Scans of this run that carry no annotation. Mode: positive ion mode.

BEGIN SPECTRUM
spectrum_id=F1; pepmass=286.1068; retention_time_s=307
Product m/z | Relative
:-: | :-:
184.1147 | 92
197.1367 | 56
204.0695 | 68
208.8626 | 44
228.1662 | 44
235.8700 | 54
242.0525 | 51
268.0983 | 999
269.1006 | 156
286.1036 | 162
END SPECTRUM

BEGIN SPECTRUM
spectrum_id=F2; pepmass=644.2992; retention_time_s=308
Product m/z | Relative
:-: | :-:
212.1061 | 45
268.0963 | 938
269.0993 | 167
314.1380 | 447
315.1414 | 82
328.1027 | 64
333.1132 | 79
336.1200 | 999
342.1179 | 208
489.6790 | 321
490.1806 | 172
490.6835 | 51
END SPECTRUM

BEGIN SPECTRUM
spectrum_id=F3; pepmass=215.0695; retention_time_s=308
Product m/z | Relative
:-: | :-:
97.9683 | 110
128.0587 | 343
153.0353 | 157
154.1303 | 168
185.9226 | 157
196.1098 | 134
200.0336 | 511
203.7858 | 192
204.0645 | 331
206.0729 | 215
206.1754 | 116
212.1089 | 412
215.0697 | 999
END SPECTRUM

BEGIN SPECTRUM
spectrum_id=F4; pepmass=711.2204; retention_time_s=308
Product m/z | Relative
:-: | :-:
268.0957 | 121
280.0649 | 109
298.0772 | 164
299.0798 | 108
316.0859 | 329
334.0970 | 218
336.1172 | 358
337.1220 | 83
398.0905 | 497
399.0899 | 194
416.1006 | 999
417.1049 | 276
418.1053 | 74
711.2211 | 614
END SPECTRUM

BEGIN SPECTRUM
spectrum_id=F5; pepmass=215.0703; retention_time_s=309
Product m/z | Relative
:-: | :-:
84.9566 | 148
102.9656 | 137
113.9612 | 312
131.9724 | 148
143.9870 | 116
154.9564 | 174
160.0045 | 127
184.1124 | 999
190.0501 | 143
200.0340 | 143
201.0607 | 169
204.0633 | 259
212.1031 | 412
215.0699 | 798
END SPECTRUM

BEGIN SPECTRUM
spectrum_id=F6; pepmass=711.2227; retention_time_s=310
Product m/z | Relative
:-: | :-:
268.1010 | 86
280.0648 | 67
298.0778 | 152
316.0855 | 373
334.0968 | 281
335.0916 | 79
336.1240 | 108
388.0595 | 78
398.0919 | 670
415.2660 | 70
416.0241 | 97
416.1003 | 999
417.1062 | 219
711.2275 | 470
END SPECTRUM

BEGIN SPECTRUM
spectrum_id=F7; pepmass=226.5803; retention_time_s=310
Product m/z | Relative
:-: | :-:
113.9649 | 242
128.0658 | 209
139.9899 | 176
145.9569 | 222
158.9986 | 281
182.8653 | 183
199.0531 | 189
200.0352 | 242
203.9398 | 176
204.0643 | 183
206.2617 | 176
212.1078 | 908
214.0521 | 999
215.0654 | 405
END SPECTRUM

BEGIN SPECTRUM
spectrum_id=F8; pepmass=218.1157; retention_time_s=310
Product m/z | Relative
:-: | :-:
78.0094 | 81
91.0504 | 70
145.1001 | 54
184.1127 | 242
190.0536 | 111
190.0922 | 64
202.0773 | 52
204.0621 | 286
204.9007 | 89
206.0494 | 93
212.1078 | 95
215.0706 | 822
216.0800 | 81
218.1184 | 999
END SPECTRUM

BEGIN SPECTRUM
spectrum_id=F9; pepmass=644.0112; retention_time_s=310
Product m/z | Relative
:-: | :-:
212.1069 | 77
268.0973 | 719
269.0972 | 136
314.1377 | 387
315.1385 | 57
336.1193 | 999
342.1176 | 76
644.0118 | 69
END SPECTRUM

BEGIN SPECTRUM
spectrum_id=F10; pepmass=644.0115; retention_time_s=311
Product m/z | Relative
:-: | :-:
212.1035 | 73
224.0111 | 41
268.0980 | 342
269.0940 | 64
270.0918 | 42
314.1454 | 130
315.1450 | 79
334.1015 | 89
335.1073 | 63
336.1208 | 999
337.1204 | 60
644.0062 | 192
END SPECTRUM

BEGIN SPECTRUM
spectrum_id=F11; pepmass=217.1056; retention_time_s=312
Product m/z | Relative
:-: | :-:
80.0897 | 105
82.0244 | 76
101.9479 | 100
154.0576 | 105
156.0817 | 214
184.1078 | 143
188.1021 | 147
190.0853 | 109
190.1254 | 81
192.0478 | 114
207.0564 | 95
213.1143 | 90
215.0694 | 476
217.1028 | 999
END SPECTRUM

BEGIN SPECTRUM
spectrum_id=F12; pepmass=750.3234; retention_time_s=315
Product m/z | Relative
:-: | :-:
79.0217 | 45
271.9288 | 48
336.1198 | 999
337.1247 | 111
435.0265 | 44
437.1573 | 61
437.1911 | 240
END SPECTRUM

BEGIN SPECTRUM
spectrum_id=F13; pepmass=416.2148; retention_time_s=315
Product m/z | Relative
:-: | :-:
118.9031 | 51
119.0844 | 999
120.0904 | 164
135.0796 | 128
155.0845 | 41
207.0962 | 41
397.1994 | 41
END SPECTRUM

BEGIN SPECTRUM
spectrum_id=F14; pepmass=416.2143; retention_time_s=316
Product m/z | Relative
:-: | :-:
119.0841 | 999
120.0845 | 100
133.0645 | 41
135.0783 | 243
199.1209 | 51
END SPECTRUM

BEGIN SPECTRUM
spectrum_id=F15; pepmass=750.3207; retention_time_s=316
Product m/z | Relative
:-: | :-:
271.0768 | 46
336.1197 | 999
337.1273 | 178
338.1288 | 65
435.2367 | 44
437.1894 | 363
438.1885 | 178
442.9086 | 46
485.0821 | 46
614.9064 | 52
END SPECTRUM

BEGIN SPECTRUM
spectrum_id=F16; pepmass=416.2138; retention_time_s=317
Product m/z | Relative
:-: | :-:
107.0836 | 124
119.0839 | 999
120.0864 | 286
129.0544 | 53
135.0778 | 127
263.1066 | 41
END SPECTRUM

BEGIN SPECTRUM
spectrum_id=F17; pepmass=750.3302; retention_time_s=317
Product m/z | Relative
:-: | :-:
213.1376 | 42
249.0390 | 54
336.1210 | 999
337.1273 | 197
337.2368 | 79
353.1301 | 41
437.1368 | 73
437.1918 | 142
438.1933 | 97
744.0385 | 48
END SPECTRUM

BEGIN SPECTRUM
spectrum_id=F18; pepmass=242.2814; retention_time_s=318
Product m/z | Relative
:-: | :-:
176.1187 | 75
182.0776 | 109
223.1726 | 44
242.2805 | 999
END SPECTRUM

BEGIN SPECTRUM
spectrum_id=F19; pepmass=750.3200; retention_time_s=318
Product m/z | Relative
:-: | :-:
113.9604 | 54
229.0015 | 48
335.0036 | 60
336.1208 | 999
337.1219 | 258
426.9838 | 48
437.1411 | 62
437.1922 | 453
440.2082 | 77
501.0127 | 71
584.1261 | 58
620.1434 | 50
700.9518 | 52
746.3884 | 69
END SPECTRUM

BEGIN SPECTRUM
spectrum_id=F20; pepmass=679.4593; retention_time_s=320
Product m/z | Relative
:-: | :-:
115.0343 | 52
176.9276 | 61
196.9495 | 98
313.0402 | 57
347.1904 | 52
423.3203 | 71
454.9918 | 50
537.5273 | 75
613.9473 | 50
633.0178 | 65
640.9330 | 65
653.0488 | 52
675.5079 | 54
679.4682 | 999
END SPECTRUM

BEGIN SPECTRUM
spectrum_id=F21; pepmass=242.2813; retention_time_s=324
Product m/z | Relative
:-: | :-:
74.9304 | 75
82.0310 | 93
124.9661 | 54
165.0927 | 90
198.1120 | 93
204.1071 | 90
218.8895 | 60
222.9978 | 54
242.2843 | 999
END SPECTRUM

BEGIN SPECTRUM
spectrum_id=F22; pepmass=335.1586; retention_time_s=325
Product m/z | Relative
:-: | :-:
89.0546 | 999
167.1421 | 302
195.1125 | 250
228.8441 | 421
269.1933 | 631
311.1571 | 368
333.1994 | 473
335.1564 | 618
END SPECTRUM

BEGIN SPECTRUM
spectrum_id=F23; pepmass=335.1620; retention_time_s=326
Product m/z | Relative
:-: | :-:
121.1006 | 101
159.0158 | 80
179.9749 | 111
217.0884 | 90
219.9466 | 83
247.0881 | 69
269.1240 | 142
297.1040 | 83
308.0738 | 76
312.1125 | 90
317.1220 | 73
330.9918 | 125
333.1977 | 118
335.1651 | 999
END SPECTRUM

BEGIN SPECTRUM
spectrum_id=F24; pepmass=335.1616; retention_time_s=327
Product m/z | Relative
:-: | :-:
97.1037 | 57
101.0930 | 107
153.0495 | 89
173.1203 | 117
217.1231 | 89
227.1946 | 60
245.1415 | 82
276.9254 | 89
278.1692 | 96
294.9762 | 82
319.2253 | 85
333.1265 | 89
333.2127 | 60
335.1637 | 999
END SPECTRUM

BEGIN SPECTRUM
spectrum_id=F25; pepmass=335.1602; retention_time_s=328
Product m/z | Relative
:-: | :-:
110.1021 | 723
143.0042 | 827
181.9516 | 999
197.1339 | 895
271.8680 | 689
279.2315 | 930
295.7673 | 689
END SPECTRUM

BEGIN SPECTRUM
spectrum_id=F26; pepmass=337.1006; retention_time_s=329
Product m/z | Relative
:-: | :-:
165.0373 | 57
165.0890 | 57
171.1170 | 37
181.0297 | 51
185.9265 | 48
200.8743 | 40
248.1230 | 37
304.0248 | 49
308.0869 | 80
315.8931 | 40
321.2379 | 64
333.8796 | 73
335.1623 | 439
337.1045 | 999
END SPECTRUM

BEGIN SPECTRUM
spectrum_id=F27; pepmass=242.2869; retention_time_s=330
Product m/z | Relative
:-: | :-:
84.9623 | 90
85.1014 | 103
109.1035 | 103
174.1025 | 100
177.0002 | 96
242.2830 | 999
END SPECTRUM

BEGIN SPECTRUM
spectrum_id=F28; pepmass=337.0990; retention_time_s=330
Product m/z | Relative
:-: | :-:
90.9766 | 214
152.9415 | 164
153.0863 | 150
183.1331 | 378
198.9310 | 228
207.0741 | 171
231.0619 | 136
233.1531 | 164
261.1219 | 171
276.9914 | 136
285.8890 | 235
329.8993 | 257
331.2147 | 143
335.1600 | 999
END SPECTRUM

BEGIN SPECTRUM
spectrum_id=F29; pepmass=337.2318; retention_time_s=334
Product m/z | Relative
:-: | :-:
149.0952 | 154
191.1030 | 200
277.0638 | 184
283.2012 | 169
335.1573 | 999
335.2106 | 169
END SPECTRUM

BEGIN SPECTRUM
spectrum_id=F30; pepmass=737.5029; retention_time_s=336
Product m/z | Relative
:-: | :-:
227.9949 | 33
365.1064 | 28
407.3080 | 37
469.1184 | 45
469.2621 | 44
648.6880 | 34
651.7880 | 37
678.9380 | 36
696.2338 | 44
701.0416 | 39
716.9921 | 48
723.0554 | 36
727.9186 | 41
737.5064 | 999
END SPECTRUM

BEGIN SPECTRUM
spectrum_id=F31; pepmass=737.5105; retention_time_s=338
Product m/z | Relative
:-: | :-:
90.9741 | 16
140.9603 | 30
175.1307 | 18
233.1788 | 16
328.8252 | 20
411.0458 | 16
554.2408 | 18
635.7668 | 19
655.0868 | 20
713.9781 | 28
733.5646 | 21
734.5437 | 36
735.2487 | 17
737.5034 | 999
END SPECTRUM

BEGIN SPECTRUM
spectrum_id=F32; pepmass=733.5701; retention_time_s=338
Product m/z | Relative
:-: | :-:
115.0758 | 337
117.0891 | 999
118.0953 | 373
192.8642 | 301
233.1716 | 818
330.8751 | 337
331.8702 | 229
355.2372 | 301
467.2081 | 325
478.8922 | 361
602.9247 | 313
631.0162 | 301
708.9667 | 301
733.5630 | 349
END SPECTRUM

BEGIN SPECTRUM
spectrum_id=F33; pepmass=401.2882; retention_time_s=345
Product m/z | Relative
:-: | :-:
92.9443 | 90
109.0462 | 87
130.0905 | 90
190.0065 | 108
201.2283 | 90
221.0065 | 90
329.0727 | 130
346.9940 | 108
377.0040 | 210
378.0074 | 192
387.0073 | 102
399.2459 | 136
399.3172 | 155
401.2864 | 999
END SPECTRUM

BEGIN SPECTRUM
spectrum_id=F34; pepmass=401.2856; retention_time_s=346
Product m/z | Relative
:-: | :-:
95.0853 | 94
117.9922 | 85
127.0774 | 79
128.0275 | 100
133.9698 | 82
177.9852 | 120
243.9348 | 100
248.7208 | 88
310.1509 | 97
326.2112 | 91
335.9850 | 97
376.0074 | 117
377.0056 | 214
401.2837 | 999
END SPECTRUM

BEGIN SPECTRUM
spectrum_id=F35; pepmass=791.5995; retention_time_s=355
Product m/z | Relative
:-: | :-:
107.0664 | 417
117.0898 | 612
131.0737 | 522
175.1322 | 999
304.0608 | 612
364.7934 | 522
460.2297 | 388
473.8065 | 388
520.7875 | 388
540.9879 | 432
622.5312 | 388
711.9265 | 417
783.0526 | 477
791.6018 | 701
END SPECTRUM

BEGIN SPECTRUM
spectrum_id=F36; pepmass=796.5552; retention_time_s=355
Product m/z | Relative
:-: | :-:
127.1081 | 87
157.1146 | 79
357.9832 | 68
498.3144 | 76
556.6626 | 79
588.0477 | 76
600.0024 | 82
605.3624 | 68
609.1045 | 101
735.9636 | 98
739.1003 | 68
780.8588 | 101
794.6310 | 90
796.5490 | 999
END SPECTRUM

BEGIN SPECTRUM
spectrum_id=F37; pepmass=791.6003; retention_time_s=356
Product m/z | Relative
:-: | :-:
87.0984 | 633
119.1327 | 560
175.1323 | 658
242.0036 | 853
294.8465 | 609
323.1370 | 658
349.2718 | 731
367.2756 | 585
427.9730 | 682
473.0453 | 585
479.1919 | 658
615.0665 | 731
789.0209 | 633
791.5969 | 999
END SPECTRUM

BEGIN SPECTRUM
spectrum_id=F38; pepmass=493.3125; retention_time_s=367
Product m/z | Relative
:-: | :-:
161.1074 | 67
184.0736 | 104
188.7786 | 154
236.1493 | 107
288.9153 | 70
293.1651 | 74
311.6929 | 84
353.8153 | 94
365.1436 | 70
369.2266 | 97
375.2207 | 77
467.5652 | 101
490.2025 | 111
493.3143 | 999
END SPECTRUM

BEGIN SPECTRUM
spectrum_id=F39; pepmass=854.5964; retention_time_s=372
Product m/z | Relative
:-: | :-:
144.0680 | 353
217.0049 | 426
259.0396 | 265
392.9637 | 265
447.0103 | 470
513.0195 | 338
523.3938 | 455
571.9791 | 397
730.9525 | 338
767.9301 | 279
790.9973 | 309
852.2272 | 279
852.4714 | 279
854.5928 | 999
END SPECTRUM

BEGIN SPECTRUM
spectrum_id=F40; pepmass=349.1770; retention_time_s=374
Product m/z | Relative
:-: | :-:
127.0385 | 78
127.0690 | 70
225.2232 | 65
277.1800 | 65
329.2914 | 76
349.1778 | 999
END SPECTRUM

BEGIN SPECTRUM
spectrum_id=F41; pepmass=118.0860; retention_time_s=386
Product m/z | Relative
:-: | :-:
118.0850 | 999
END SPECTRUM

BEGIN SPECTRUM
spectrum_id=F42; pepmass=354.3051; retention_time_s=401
Product m/z | Relative
:-: | :-:
79.0233 | 167
111.1248 | 82
113.0770 | 110
121.0664 | 77
129.0689 | 120
131.0881 | 131
137.1302 | 93
159.1225 | 85
165.0785 | 88
191.1525 | 99
313.3121 | 120
331.3038 | 999
332.3046 | 268
349.3108 | 142
END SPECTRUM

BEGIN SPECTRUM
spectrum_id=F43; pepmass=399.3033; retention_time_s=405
Product m/z | Relative
:-: | :-:
84.0770 | 102
95.0842 | 65
134.9513 | 60
151.0763 | 79
156.9483 | 57
157.0311 | 60
197.0762 | 82
209.1235 | 99
251.1625 | 88
328.7973 | 60
368.0014 | 139
377.9818 | 74
399.3053 | 999
END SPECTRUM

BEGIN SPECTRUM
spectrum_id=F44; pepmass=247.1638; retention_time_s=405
Product m/z | Relative
:-: | :-:
124.0858 | 999
125.0931 | 90
148.0839 | 132
189.1167 | 69
206.1433 | 55
221.1478 | 169
END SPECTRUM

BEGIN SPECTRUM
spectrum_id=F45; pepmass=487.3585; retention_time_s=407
Product m/z | Relative
:-: | :-:
104.0384 | 55
117.0897 | 58
118.9202 | 39
121.1004 | 41
141.0377 | 69
186.1180 | 39
197.0788 | 41
283.9024 | 50
387.1155 | 41
389.2688 | 51
472.4588 | 42
484.1560 | 85
484.3438 | 55
487.3578 | 999
END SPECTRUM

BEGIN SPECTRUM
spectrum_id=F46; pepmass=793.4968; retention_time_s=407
Product m/z | Relative
:-: | :-:
272.8705 | 76
276.1299 | 76
297.1628 | 70
403.2111 | 73
519.8995 | 73
570.3772 | 85
591.6842 | 73
651.7885 | 79
691.4516 | 73
747.4772 | 121
748.4795 | 79
759.7162 | 79
789.4510 | 70
793.4988 | 999
END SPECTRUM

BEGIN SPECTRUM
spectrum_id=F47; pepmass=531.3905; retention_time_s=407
Product m/z | Relative
:-: | :-:
87.0421 | 60
176.1464 | 44
204.9836 | 44
234.9699 | 56
295.0064 | 37
355.0184 | 44
356.8936 | 42
444.9598 | 58
445.1273 | 44
474.9151 | 33
490.1490 | 42
498.6887 | 46
528.4290 | 37
531.3845 | 999
END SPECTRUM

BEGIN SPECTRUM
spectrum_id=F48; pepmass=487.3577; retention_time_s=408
Product m/z | Relative
:-: | :-:
142.9497 | 51
204.9307 | 37
277.0604 | 27
363.1791 | 53
369.2683 | 47
476.1819 | 32
487.3612 | 999
END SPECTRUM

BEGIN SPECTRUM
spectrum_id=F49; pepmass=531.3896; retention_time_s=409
Product m/z | Relative
:-: | :-:
124.0866 | 62
130.9956 | 62
156.0395 | 80
198.8576 | 45
239.0808 | 62
239.1504 | 83
285.2008 | 71
291.0701 | 62
323.2557 | 52
346.8171 | 54
349.2159 | 69
511.3873 | 50
514.3824 | 64
531.3907 | 999
END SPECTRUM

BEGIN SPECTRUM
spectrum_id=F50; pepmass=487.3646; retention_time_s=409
Product m/z | Relative
:-: | :-:
116.9492 | 55
128.0996 | 69
191.0578 | 42
282.9520 | 55
303.9673 | 64
382.2831 | 38
450.2545 | 62
469.3291 | 51
484.4647 | 55
487.3579 | 999
END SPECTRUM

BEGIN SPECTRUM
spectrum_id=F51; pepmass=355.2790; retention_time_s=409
Product m/z | Relative
:-: | :-:
99.0615 | 65
101.0371 | 83
109.1000 | 65
121.0812 | 96
131.0863 | 78
147.0872 | 86
171.1221 | 68
313.2923 | 154
315.2995 | 166
331.3007 | 507
332.3028 | 109
349.3224 | 174
353.1230 | 73
355.2824 | 999
END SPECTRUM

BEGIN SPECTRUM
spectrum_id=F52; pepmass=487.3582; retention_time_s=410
Product m/z | Relative
:-: | :-:
82.9452 | 36
90.0625 | 55
125.0961 | 44
165.1204 | 36
212.9568 | 53
222.1803 | 78
235.9623 | 44
256.2624 | 69
429.2851 | 55
466.9218 | 34
487.3605 | 999
END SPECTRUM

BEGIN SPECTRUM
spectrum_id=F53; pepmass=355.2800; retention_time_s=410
Product m/z | Relative
:-: | :-:
75.0254 | 57
115.0849 | 57
128.0988 | 57
131.0872 | 105
141.1168 | 59
147.0854 | 47
157.1158 | 51
295.2822 | 57
301.2645 | 51
313.2834 | 91
331.2992 | 373
332.3035 | 53
349.3072 | 156
355.2791 | 999
END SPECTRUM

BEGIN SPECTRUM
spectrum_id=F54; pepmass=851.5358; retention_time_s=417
Product m/z | Relative
:-: | :-:
142.0250 | 113
224.1134 | 59
257.9789 | 87
286.1600 | 79
299.2500 | 74
491.8115 | 54
648.2123 | 54
733.0338 | 97
747.4745 | 82
763.4868 | 92
805.5292 | 92
811.7127 | 59
823.5151 | 64
851.5334 | 999
END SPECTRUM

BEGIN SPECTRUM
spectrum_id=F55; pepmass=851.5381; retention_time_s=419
Product m/z | Relative
:-: | :-:
80.9461 | 43
87.0407 | 47
120.0811 | 55
161.1295 | 47
203.1323 | 53
217.1017 | 64
360.2727 | 47
465.3297 | 51
579.7086 | 43
726.0643 | 45
747.3755 | 43
805.5132 | 130
831.4985 | 70
851.5361 | 999
END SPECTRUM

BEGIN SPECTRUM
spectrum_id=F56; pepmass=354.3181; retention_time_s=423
Product m/z | Relative
:-: | :-:
75.0238 | 74
77.0035 | 205
99.0628 | 97
101.0403 | 97
113.0773 | 79
117.0674 | 125
131.0900 | 123
140.0898 | 90
147.1211 | 69
313.2926 | 190
330.2081 | 72
331.3034 | 999
332.3029 | 210
354.3151 | 438
END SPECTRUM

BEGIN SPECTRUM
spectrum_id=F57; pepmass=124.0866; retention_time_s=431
Product m/z | Relative
:-: | :-:
124.0341 | 121
124.0855 | 999
END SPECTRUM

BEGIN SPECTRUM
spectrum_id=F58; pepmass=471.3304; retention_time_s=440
Product m/z | Relative
:-: | :-:
85.0644 | 110
212.9464 | 86
219.9760 | 86
331.8365 | 53
346.1460 | 80
434.3085 | 80
468.3687 | 103
469.2954 | 66
471.3323 | 999
END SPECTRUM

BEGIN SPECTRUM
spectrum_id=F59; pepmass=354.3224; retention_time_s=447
Product m/z | Relative
:-: | :-:
75.0263 | 72
79.0206 | 87
107.0520 | 159
121.0659 | 74
128.1121 | 85
131.0837 | 102
295.2794 | 76
301.8123 | 79
313.2880 | 173
331.3016 | 999
332.3065 | 222
333.3040 | 191
349.3114 | 150
354.3206 | 557
END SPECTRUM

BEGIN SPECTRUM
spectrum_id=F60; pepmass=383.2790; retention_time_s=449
Product m/z | Relative
:-: | :-:
87.0411 | 178
128.9463 | 76
143.0157 | 76
265.2199 | 55
298.1899 | 67
336.3321 | 55
341.1953 | 82
383.2744 | 999
END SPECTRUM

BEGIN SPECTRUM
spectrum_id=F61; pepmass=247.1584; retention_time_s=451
Product m/z | Relative
:-: | :-:
97.0749 | 47
124.0623 | 50
124.0858 | 999
125.0875 | 149
148.0866 | 67
165.1099 | 138
END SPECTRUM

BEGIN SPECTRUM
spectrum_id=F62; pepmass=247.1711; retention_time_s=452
Product m/z | Relative
:-: | :-:
124.0589 | 89
124.0856 | 999
125.0887 | 152
132.9487 | 71
148.0856 | 134
152.9881 | 68
189.1112 | 66
206.1372 | 116
247.1675 | 266
END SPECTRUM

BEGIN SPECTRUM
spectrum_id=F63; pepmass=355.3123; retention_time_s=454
Product m/z | Relative
:-: | :-:
75.0251 | 110
79.0191 | 64
85.0477 | 80
96.0105 | 64
107.0490 | 83
117.0732 | 80
118.0722 | 124
131.0850 | 181
147.0805 | 71
149.0799 | 69
175.1128 | 67
313.2956 | 186
331.2997 | 999
332.3003 | 179
END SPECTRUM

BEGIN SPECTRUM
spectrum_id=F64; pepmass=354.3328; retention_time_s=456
Product m/z | Relative
:-: | :-:
75.0235 | 125
77.0008 | 140
99.0628 | 112
113.0783 | 148
117.0737 | 150
147.0849 | 125
313.2910 | 331
314.3001 | 189
331.3032 | 999
332.3027 | 301
338.3453 | 117
349.3233 | 120
350.3157 | 145
352.2766 | 148
END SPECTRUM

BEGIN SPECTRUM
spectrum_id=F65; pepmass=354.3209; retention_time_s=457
Product m/z | Relative
:-: | :-:
75.0270 | 100
77.0036 | 248
95.0435 | 62
111.1163 | 88
117.0724 | 167
131.0496 | 69
131.0874 | 71
147.0840 | 112
253.2907 | 93
313.2918 | 268
314.2921 | 190
331.3027 | 999
332.3038 | 122
349.3109 | 131
END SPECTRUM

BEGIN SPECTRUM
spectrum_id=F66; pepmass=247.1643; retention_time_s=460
Product m/z | Relative
:-: | :-:
83.0584 | 55
124.0855 | 999
125.0885 | 143
247.1661 | 178
END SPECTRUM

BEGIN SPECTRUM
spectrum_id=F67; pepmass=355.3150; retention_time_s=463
Product m/z | Relative
:-: | :-:
77.0037 | 146
113.0247 | 114
115.0566 | 95
131.0915 | 302
145.1008 | 120
147.0767 | 79
295.2855 | 91
313.2902 | 429
314.2829 | 165
331.3006 | 999
332.2957 | 154
332.3312 | 110
333.2975 | 138
349.3130 | 231
END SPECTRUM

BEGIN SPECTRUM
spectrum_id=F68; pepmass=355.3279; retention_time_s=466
Product m/z | Relative
:-: | :-:
83.0840 | 88
85.0993 | 210
99.0608 | 194
107.0527 | 163
117.0707 | 160
131.0876 | 233
145.0969 | 98
219.1468 | 106
313.2964 | 215
331.3006 | 999
332.3055 | 124
349.3094 | 145
353.2762 | 85
355.3245 | 148
END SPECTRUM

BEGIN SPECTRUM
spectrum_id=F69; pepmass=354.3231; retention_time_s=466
Product m/z | Relative
:-: | :-:
75.0244 | 98
77.0057 | 175
89.0433 | 74
93.0356 | 141
95.0165 | 72
117.0732 | 143
131.0861 | 241
135.0835 | 82
313.2922 | 336
331.3005 | 999
332.3039 | 220
338.3474 | 71
349.3130 | 284
354.3190 | 589
END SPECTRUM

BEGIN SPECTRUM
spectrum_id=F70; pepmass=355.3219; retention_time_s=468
Product m/z | Relative
:-: | :-:
75.0261 | 299
77.0231 | 134
85.0976 | 103
87.0260 | 100
98.0526 | 110
129.0719 | 179
157.0982 | 137
313.2911 | 505
314.2907 | 158
327.2701 | 141
331.3013 | 999
332.3033 | 192
349.3178 | 106
355.3253 | 347
END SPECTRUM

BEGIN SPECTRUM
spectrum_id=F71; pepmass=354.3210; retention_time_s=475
Product m/z | Relative
:-: | :-:
75.0247 | 99
77.0031 | 138
93.0367 | 114
99.0598 | 99
133.9749 | 79
145.1050 | 65
158.0418 | 69
253.2925 | 71
280.9961 | 65
295.2845 | 82
313.2934 | 240
331.3029 | 999
332.3029 | 153
349.3132 | 195
END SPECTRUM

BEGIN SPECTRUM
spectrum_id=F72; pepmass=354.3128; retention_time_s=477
Product m/z | Relative
:-: | :-:
75.0239 | 165
77.0050 | 113
104.0652 | 131
117.0768 | 137
121.0646 | 183
147.0841 | 131
290.7971 | 110
313.3000 | 274
314.3000 | 128
331.3057 | 999
332.3103 | 338
338.3445 | 155
349.3150 | 198
354.3181 | 603
END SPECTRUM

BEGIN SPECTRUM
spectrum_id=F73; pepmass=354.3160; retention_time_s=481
Product m/z | Relative
:-: | :-:
95.0137 | 104
97.0455 | 57
107.0527 | 55
117.0766 | 106
127.0922 | 124
131.0884 | 120
135.0886 | 54
147.0847 | 93
313.2937 | 64
331.2655 | 61
331.3027 | 999
332.3044 | 206
349.3090 | 199
354.3143 | 752
END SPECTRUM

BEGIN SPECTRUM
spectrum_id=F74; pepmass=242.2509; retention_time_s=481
Product m/z | Relative
:-: | :-:
146.9137 | 999
206.8617 | 624
END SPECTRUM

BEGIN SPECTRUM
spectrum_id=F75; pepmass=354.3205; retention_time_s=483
Product m/z | Relative
:-: | :-:
77.0035 | 47
95.0137 | 86
97.0966 | 70
117.0712 | 153
135.0771 | 78
146.1086 | 46
232.9426 | 52
258.2278 | 49
273.2371 | 55
313.2898 | 252
331.3011 | 999
332.3076 | 185
339.2676 | 60
354.3212 | 133
END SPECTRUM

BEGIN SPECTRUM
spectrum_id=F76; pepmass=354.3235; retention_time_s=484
Product m/z | Relative
:-: | :-:
75.0261 | 75
77.0040 | 132
89.0423 | 71
99.0605 | 114
113.0786 | 71
117.0714 | 180
131.0873 | 138
229.1925 | 77
313.2879 | 215
314.2152 | 77
331.3025 | 999
332.3044 | 329
349.3154 | 122
354.3188 | 606
END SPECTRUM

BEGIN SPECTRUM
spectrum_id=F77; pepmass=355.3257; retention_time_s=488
Product m/z | Relative
:-: | :-:
99.0602 | 151
101.0367 | 121
113.0747 | 225
113.8405 | 114
117.0712 | 463
139.1456 | 141
143.0931 | 114
146.1060 | 114
310.3110 | 141
313.2953 | 282
331.2990 | 999
332.3116 | 161
349.3214 | 121
355.3255 | 305
END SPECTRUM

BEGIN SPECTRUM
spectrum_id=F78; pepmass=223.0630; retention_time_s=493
Product m/z | Relative
:-: | :-:
81.0234 | 252
81.0697 | 222
123.1150 | 200
135.0416 | 252
153.9640 | 178
155.9734 | 244
175.9657 | 274
177.9545 | 311
178.1211 | 266
178.9588 | 200
195.1170 | 215
200.9704 | 614
208.9884 | 207
223.0636 | 999
END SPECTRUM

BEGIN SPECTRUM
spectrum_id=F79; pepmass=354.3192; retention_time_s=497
Product m/z | Relative
:-: | :-:
81.0673 | 82
107.0503 | 90
131.0799 | 79
141.1093 | 67
223.1775 | 146
250.1130 | 76
297.2876 | 67
313.2921 | 312
314.2924 | 114
327.8243 | 102
331.3021 | 999
332.3067 | 184
349.2946 | 93
354.3208 | 597
END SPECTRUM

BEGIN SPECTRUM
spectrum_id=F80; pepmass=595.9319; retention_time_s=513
Product m/z | Relative
:-: | :-:
87.0457 | 109
99.0794 | 185
117.0873 | 430
157.1200 | 169
175.1296 | 132
195.1512 | 92
234.1792 | 104
309.3242 | 301
310.3097 | 999
311.3122 | 116
327.3375 | 419
328.3444 | 143
577.5012 | 123
593.6006 | 955
END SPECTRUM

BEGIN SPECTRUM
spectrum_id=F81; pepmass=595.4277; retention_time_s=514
Product m/z | Relative
:-: | :-:
88.0459 | 71
99.0779 | 88
115.0744 | 101
117.0859 | 99
175.1315 | 173
224.1600 | 87
233.1749 | 90
309.3273 | 150
310.3109 | 999
311.3144 | 153
327.3350 | 235
357.0682 | 60
393.2381 | 61
593.5931 | 502
END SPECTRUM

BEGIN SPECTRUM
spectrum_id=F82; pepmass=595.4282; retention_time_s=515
Product m/z | Relative
:-: | :-:
99.0796 | 129
117.0896 | 137
157.1223 | 111
175.1359 | 76
213.0054 | 63
214.0638 | 60
215.1638 | 61
282.2844 | 66
310.3110 | 999
311.3097 | 205
327.3369 | 508
328.3355 | 76
415.0202 | 60
593.5948 | 508
END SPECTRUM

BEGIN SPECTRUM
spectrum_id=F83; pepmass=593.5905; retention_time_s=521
Product m/z | Relative
:-: | :-:
115.0764 | 71
125.0863 | 60
175.1363 | 91
195.1450 | 56
233.1615 | 56
309.3215 | 226
310.3133 | 999
311.3146 | 149
324.3705 | 62
327.3330 | 388
328.3430 | 76
402.9608 | 56
438.1933 | 64
584.7488 | 75
END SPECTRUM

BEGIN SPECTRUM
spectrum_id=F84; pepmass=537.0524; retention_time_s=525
Product m/z | Relative
:-: | :-:
81.0270 | 105
108.0832 | 195
117.0897 | 320
182.8242 | 114
223.0636 | 125
224.0663 | 198
225.0489 | 119
233.1749 | 207
281.2917 | 259
282.2785 | 999
285.0034 | 125
299.3027 | 149
311.2118 | 137
371.0993 | 405
END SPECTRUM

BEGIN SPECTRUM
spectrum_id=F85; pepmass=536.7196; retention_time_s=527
Product m/z | Relative
:-: | :-:
113.1307 | 100
117.0874 | 212
175.1359 | 115
177.1102 | 112
186.1306 | 112
225.0423 | 121
281.2969 | 174
282.2799 | 999
282.3182 | 100
283.2684 | 193
299.3065 | 237
355.0687 | 100
371.0971 | 146
479.1708 | 112
END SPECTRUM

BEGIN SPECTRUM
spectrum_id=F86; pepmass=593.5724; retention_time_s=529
Product m/z | Relative
:-: | :-:
87.0438 | 92
99.1132 | 56
117.0880 | 84
165.1621 | 57
308.2107 | 57
309.3274 | 162
310.3137 | 999
311.3167 | 97
312.3035 | 54
327.3326 | 156
345.0607 | 47
458.2383 | 50
590.3527 | 54
590.9322 | 54
END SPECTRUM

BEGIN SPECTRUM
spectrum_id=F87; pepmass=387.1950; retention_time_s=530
Product m/z | Relative
:-: | :-:
140.1498 | 72
241.0489 | 60
255.0362 | 96
255.2262 | 87
283.2663 | 60
339.3478 | 78
377.1416 | 60
385.2664 | 156
387.1974 | 999
END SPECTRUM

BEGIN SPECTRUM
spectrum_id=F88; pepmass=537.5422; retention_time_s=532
Product m/z | Relative
:-: | :-:
85.0993 | 100
87.0422 | 132
99.0781 | 132
133.0879 | 146
157.1194 | 152
186.1290 | 146
234.8331 | 103
281.2974 | 185
282.2767 | 999
283.2769 | 123
299.3059 | 170
300.3086 | 114
355.0645 | 97
476.2951 | 105
END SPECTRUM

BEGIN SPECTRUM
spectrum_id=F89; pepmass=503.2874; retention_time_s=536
Product m/z | Relative
:-: | :-:
87.0433 | 90
157.1208 | 83
180.9172 | 80
192.8925 | 80
249.1454 | 83
263.8860 | 73
411.2698 | 66
457.2763 | 69
463.9843 | 90
500.2362 | 73
501.3332 | 124
501.3867 | 59
501.4561 | 114
503.2813 | 999
END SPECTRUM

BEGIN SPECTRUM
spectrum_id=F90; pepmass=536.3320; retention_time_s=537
Product m/z | Relative
:-: | :-:
175.1344 | 162
203.1209 | 128
253.0438 | 126
282.2787 | 999
283.2856 | 279
299.3009 | 128
309.1035 | 204
355.0565 | 154
365.1667 | 212
365.2452 | 112
373.0951 | 140
421.2283 | 193
477.2964 | 212
478.2944 | 318
END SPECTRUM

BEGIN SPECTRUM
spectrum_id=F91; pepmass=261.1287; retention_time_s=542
Product m/z | Relative
:-: | :-:
124.0898 | 121
134.0567 | 73
231.0218 | 89
261.1307 | 999
END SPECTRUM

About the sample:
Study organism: Homo sapiens
Mass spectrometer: maXis
Study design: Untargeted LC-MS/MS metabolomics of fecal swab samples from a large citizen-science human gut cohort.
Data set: AmericanGut3K dataset
Keywords: Fecal
Accession: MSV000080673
